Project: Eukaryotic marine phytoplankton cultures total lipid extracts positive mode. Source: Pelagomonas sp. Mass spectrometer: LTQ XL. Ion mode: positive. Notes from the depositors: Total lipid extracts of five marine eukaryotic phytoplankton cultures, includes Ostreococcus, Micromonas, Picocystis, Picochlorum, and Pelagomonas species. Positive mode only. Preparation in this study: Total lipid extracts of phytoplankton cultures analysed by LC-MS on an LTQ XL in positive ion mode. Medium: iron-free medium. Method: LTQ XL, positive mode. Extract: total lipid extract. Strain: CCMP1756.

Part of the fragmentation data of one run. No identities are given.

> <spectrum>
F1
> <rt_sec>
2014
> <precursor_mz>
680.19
|| mz || rel. int. ||
|| 453.4241 || 9 ||
|| 485.1487 || 6 ||
|| 567.2352 || 7 ||
|| 618.7983 || 10 ||
|| 620.3265 || 7 ||
|| 621.1949 || 18 ||
|| 622.3683 || 7 ||
|| 623.3120 || 32 ||
|| 624.6155 || 7 ||
|| 643.4359 || 7 ||
|| 647.4536 || 5 ||
|| 661.3087 || 100 ||
|| 662.3522 || 20 ||
|| 663.3329 || 11 ||

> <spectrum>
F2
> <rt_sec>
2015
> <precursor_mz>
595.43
|| mz || rel. int. ||
|| 201.2025 || 6 ||
|| 213.1985 || 4 ||
|| 241.2668 || 5 ||
|| 243.2940 || 18 ||
|| 285.1953 || 10 ||
|| 333.2125 || 5 ||
|| 335.2845 || 100 ||
|| 337.3420 || 45 ||

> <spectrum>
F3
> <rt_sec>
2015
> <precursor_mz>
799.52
|| mz || rel. int. ||
|| 337.2770 || 13 ||
|| 338.3046 || 8 ||
|| 339.3320 || 6 ||
|| 596.6356 || 5 ||
|| 597.6823 || 39 ||
|| 598.5274 || 100 ||
|| 599.6027 || 32 ||

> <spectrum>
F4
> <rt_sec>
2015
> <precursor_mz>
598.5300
|| mz || rel. int. ||
|| 243.2558 || 13 ||
|| 244.2913 || 8 ||
|| 245.2164 || 7 ||
|| 261.2819 || 4 ||
|| 263.2655 || 4 ||
|| 319.3591 || 7 ||
|| 335.3524 || 5 ||
|| 337.2864 || 100 ||
|| 338.3128 || 100 ||
|| 339.2501 || 35 ||
|| 340.4042 || 13 ||

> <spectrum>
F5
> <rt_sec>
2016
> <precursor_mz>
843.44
|| mz || rel. int. ||
|| 385.3328 || 15 ||
|| 643.4346 || 100 ||
|| 644.4586 || 23 ||

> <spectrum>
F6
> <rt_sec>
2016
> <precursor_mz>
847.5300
|| mz || rel. int. ||
|| 385.3088 || 12 ||
|| 386.3360 || 5 ||
|| 645.4911 || 100 ||
|| 646.5104 || 56 ||
|| 647.4944 || 16 ||

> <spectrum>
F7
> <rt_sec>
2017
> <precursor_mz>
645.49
|| mz || rel. int. ||
|| 199.1611 || 5 ||
|| 227.1593 || 6 ||
|| 243.2113 || 14 ||
|| 245.2980 || 5 ||
|| 335.3952 || 6 ||
|| 384.7023 || 8 ||
|| 385.4017 || 100 ||
|| 386.3552 || 36 ||
|| 387.2625 || 8 ||
|| 388.3544 || 4 ||

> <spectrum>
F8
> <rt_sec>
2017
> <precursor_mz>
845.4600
|| mz || rel. int. ||
|| 385.3102 || 19 ||
|| 386.4247 || 4 ||
|| 643.4583 || 62 ||
|| 644.6252 || 65 ||
|| 645.5134 || 100 ||
|| 646.5895 || 19 ||

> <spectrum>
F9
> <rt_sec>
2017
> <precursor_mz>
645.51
|| mz || rel. int. ||
|| 181.0654 || 6 ||
|| 197.1577 || 5 ||
|| 223.1823 || 4 ||
|| 241.2162 || 5 ||
|| 245.1977 || 5 ||
|| 367.1618 || 7 ||
|| 385.3179 || 100 ||
|| 386.3652 || 38 ||
|| 387.3735 || 7 ||

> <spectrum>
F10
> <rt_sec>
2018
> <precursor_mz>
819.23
|| mz || rel. int. ||
|| 335.4099 || 10 ||
|| 617.4680 || 10 ||
|| 618.5749 || 6 ||
|| 619.5564 || 83 ||
|| 755.5540 || 36 ||
|| 756.4675 || 100 ||
|| 757.4638 || 14 ||

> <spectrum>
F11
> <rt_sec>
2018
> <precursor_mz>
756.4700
|| mz || rel. int. ||
|| 617.5225 || 45 ||
|| 618.4735 || 100 ||
|| 619.4932 || 43 ||

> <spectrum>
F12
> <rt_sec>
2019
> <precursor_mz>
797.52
|| mz || rel. int. ||
|| 337.3652 || 15 ||
|| 595.4665 || 10 ||
|| 596.4931 || 45 ||
|| 597.5089 || 100 ||
|| 598.6077 || 16 ||

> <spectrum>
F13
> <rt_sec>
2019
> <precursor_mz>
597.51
|| mz || rel. int. ||
|| 243.2702 || 8 ||
|| 317.3744 || 5 ||
|| 319.2700 || 4 ||
|| 335.3776 || 11 ||
|| 336.3622 || 12 ||
|| 337.3140 || 100 ||
|| 338.3463 || 7 ||
|| 339.3281 || 15 ||

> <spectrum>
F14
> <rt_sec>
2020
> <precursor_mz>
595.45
|| mz || rel. int. ||
|| 187.1523 || 5 ||
|| 201.2519 || 6 ||
|| 243.2156 || 24 ||
|| 245.3021 || 4 ||
|| 261.3238 || 4 ||
|| 285.1931 || 9 ||
|| 335.3658 || 100 ||
|| 336.7537 || 9 ||
|| 337.3749 || 47 ||

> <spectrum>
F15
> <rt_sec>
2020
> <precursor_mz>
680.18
|| mz || rel. int. ||
|| 594.9009 || 5 ||
|| 605.8427 || 5 ||
|| 618.8450 || 13 ||
|| 620.6629 || 6 ||
|| 621.3839 || 18 ||
|| 622.3552 || 8 ||
|| 623.3948 || 30 ||
|| 624.7199 || 9 ||
|| 637.3836 || 8 ||
|| 643.0777 || 14 ||
|| 661.3674 || 100 ||
|| 662.4199 || 27 ||
|| 663.2853 || 11 ||
|| 670.5807 || 10 ||

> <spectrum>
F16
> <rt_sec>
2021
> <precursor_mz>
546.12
|| mz || rel. int. ||
|| 285.2982 || 6 ||
|| 303.1336 || 41 ||
|| 511.2300 || 55 ||
|| 528.2811 || 10 ||
|| 528.9356 || 100 ||

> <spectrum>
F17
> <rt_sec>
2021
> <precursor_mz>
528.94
|| mz || rel. int. ||
|| 203.2315 || 5 ||
|| 285.3053 || 93 ||
|| 303.1639 || 100 ||
|| 403.2771 || 17 ||
|| 418.1937 || 4 ||
|| 466.1593 || 5 ||
|| 469.4510 || 7 ||
|| 485.1003 || 5 ||
|| 509.5523 || 5 ||
|| 511.1906 || 89 ||

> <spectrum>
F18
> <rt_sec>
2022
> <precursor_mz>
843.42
|| mz || rel. int. ||
|| 385.3407 || 13 ||
|| 643.4420 || 100 ||
|| 644.5699 || 17 ||

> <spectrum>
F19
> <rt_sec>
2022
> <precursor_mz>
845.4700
|| mz || rel. int. ||
|| 385.3339 || 19 ||
|| 386.3354 || 6 ||
|| 643.4422 || 65 ||
|| 644.4831 || 59 ||
|| 645.5075 || 100 ||
|| 646.6200 || 14 ||

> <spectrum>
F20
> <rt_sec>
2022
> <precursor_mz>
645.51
|| mz || rel. int. ||
|| 185.1211 || 5 ||
|| 195.0334 || 4 ||
|| 199.0534 || 4 ||
|| 209.1437 || 5 ||
|| 210.1276 || 4 ||
|| 211.0992 || 4 ||
|| 223.2265 || 6 ||
|| 237.2362 || 5 ||
|| 243.0660 || 10 ||
|| 309.1837 || 4 ||
|| 368.2952 || 5 ||
|| 385.2718 || 100 ||
|| 386.3056 || 47 ||
|| 387.2482 || 18 ||

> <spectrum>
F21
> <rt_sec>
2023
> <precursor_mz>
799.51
|| mz || rel. int. ||
|| 337.2856 || 9 ||
|| 338.2499 || 7 ||
|| 596.5038 || 5 ||
|| 597.5511 || 29 ||
|| 598.5453 || 100 ||
|| 599.5032 || 29 ||

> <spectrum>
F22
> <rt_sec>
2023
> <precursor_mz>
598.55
|| mz || rel. int. ||
|| 243.1980 || 8 ||
|| 244.1327 || 5 ||
|| 319.3546 || 4 ||
|| 335.3414 || 4 ||
|| 336.2739 || 4 ||
|| 337.3032 || 100 ||
|| 338.3442 || 61 ||
|| 339.3577 || 21 ||
|| 340.3627 || 11 ||

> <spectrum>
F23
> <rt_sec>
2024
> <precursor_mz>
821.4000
|| mz || rel. int. ||
|| 335.3575 || 4 ||
|| 361.3272 || 11 ||
|| 619.5091 || 30 ||
|| 620.4976 || 23 ||
|| 621.5146 || 100 ||
|| 757.5118 || 9 ||
|| 758.4869 || 40 ||
|| 759.4681 || 11 ||

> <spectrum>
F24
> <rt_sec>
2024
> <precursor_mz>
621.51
|| mz || rel. int. ||
|| 201.1043 || 5 ||
|| 213.1944 || 5 ||
|| 241.1545 || 6 ||
|| 243.2422 || 12 ||
|| 311.3043 || 5 ||
|| 335.3201 || 14 ||
|| 336.2777 || 11 ||
|| 337.3120 || 9 ||
|| 343.3094 || 5 ||
|| 359.2728 || 7 ||
|| 360.4183 || 4 ||
|| 361.2932 || 100 ||
|| 363.2933 || 41 ||
|| 385.3187 || 4 ||

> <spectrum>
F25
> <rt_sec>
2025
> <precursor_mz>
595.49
|| mz || rel. int. ||
|| 173.1970 || 6 ||
|| 185.1418 || 7 ||
|| 187.0476 || 4 ||
|| 199.2436 || 8 ||
|| 213.1447 || 4 ||
|| 241.3031 || 5 ||
|| 243.2275 || 24 ||
|| 261.1325 || 10 ||
|| 285.3085 || 8 ||
|| 317.1830 || 6 ||
|| 335.2545 || 100 ||
|| 337.3427 || 59 ||
|| 339.3588 || 6 ||

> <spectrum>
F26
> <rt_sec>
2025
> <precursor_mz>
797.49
|| mz || rel. int. ||
|| 337.3371 || 17 ||
|| 595.5285 || 16 ||
|| 596.4970 || 51 ||
|| 597.5225 || 100 ||
|| 598.5044 || 12 ||

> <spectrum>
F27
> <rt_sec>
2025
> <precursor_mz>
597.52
|| mz || rel. int. ||
|| 243.2056 || 9 ||
|| 244.2442 || 5 ||
|| 335.2946 || 15 ||
|| 336.3377 || 22 ||
|| 337.3194 || 100 ||
|| 338.3352 || 17 ||
|| 339.3475 || 13 ||

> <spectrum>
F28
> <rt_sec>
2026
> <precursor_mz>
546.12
|| mz || rel. int. ||
|| 285.1793 || 6 ||
|| 303.1020 || 40 ||
|| 511.3044 || 48 ||
|| 528.8978 || 100 ||

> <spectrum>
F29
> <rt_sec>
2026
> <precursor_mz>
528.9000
|| mz || rel. int. ||
|| 210.9447 || 12 ||
|| 264.2474 || 12 ||
|| 285.2616 || 60 ||
|| 303.0780 || 100 ||
|| 440.5069 || 15 ||
|| 471.3341 || 12 ||
|| 478.1331 || 8 ||
|| 481.9069 || 13 ||
|| 496.2799 || 5 ||
|| 508.5973 || 11 ||
|| 511.2357 || 69 ||
|| 513.0646 || 8 ||
|| 515.2123 || 6 ||

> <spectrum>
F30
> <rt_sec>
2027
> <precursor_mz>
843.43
|| mz || rel. int. ||
|| 385.3614 || 14 ||
|| 643.4422 || 100 ||
|| 644.5375 || 20 ||
